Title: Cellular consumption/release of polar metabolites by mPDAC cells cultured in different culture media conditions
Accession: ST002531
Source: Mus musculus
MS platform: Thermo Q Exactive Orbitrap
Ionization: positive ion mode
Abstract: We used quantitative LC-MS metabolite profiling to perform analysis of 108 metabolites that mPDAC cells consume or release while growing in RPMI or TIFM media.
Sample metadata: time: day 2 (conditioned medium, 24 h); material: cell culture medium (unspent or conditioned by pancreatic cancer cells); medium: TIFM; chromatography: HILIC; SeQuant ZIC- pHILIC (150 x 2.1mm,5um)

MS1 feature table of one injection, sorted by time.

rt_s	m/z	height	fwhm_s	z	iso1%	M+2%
212	136.105	2.0e5	7	-	-	-
212	108.151	2.0e5	6	-	-	-
212	119.962	1.9e5	8	-	-	-
212	256.785	1.9e5	7	-	-	-
212	94.785	1.7e5	6	-	-	-
212	102.889	1.5e5	6	-	-	-
212	80.499	1.3e5	6	-	-	-
212	90.043	1.3e5	7	-	-	-
212	98.817	1.2e5	8	-	-	-
213	125.071	1.0e6	7	-	-	-
213	176.038	9.1e5	8	-	-	-
213	129.082	7.8e5	10	-	-	-
213	424.025	6.6e5	5	-	-	-
213	310.132	5.0e5	8	-	-	-
213	129.067	4.7e5	7	-	-	-
213	638.016	4.5e5	10	-	-	-
213	84.059	3.9e5	6	-	-	-
213	341.050	3.6e5	7	-	-	-
213	176.113	3.6e5	6	-	-	-
213	173.102	3.5e5	6	-	-	-
213	294.447	3.5e5	7	-	-	-
213	129.090	3.3e5	7	-	-	-
213	274.275	3.0e5	29	-	-	-
213	224.275	2.9e5	7	-	-	-
213	149.338	2.8e5	8	-	-	-
213	276.181	2.8e5	7	-	-	-
213	129.097	2.7e5	5	-	-	-
213	159.502	2.7e5	8	-	-	-
213	117.447	2.6e5	7	-	-	-
213	350.420	2.6e5	8	-	-	-
213	188.445	2.5e5	7	-	-	-
213	506.438	2.5e5	8	-	-	-
213	250.887	2.4e5	6	-	-	-
213	129.054	2.4e5	6	-	-	-
213	173.117	2.4e5	8	-	-	-
213	104.427	2.3e5	7	-	-	-
213	192.272	2.3e5	7	-	-	-
213	168.139	2.3e5	34	-	-	-
213	92.482	2.2e5	7	-	-	-
213	314.181	2.1e5	8	-	-	-
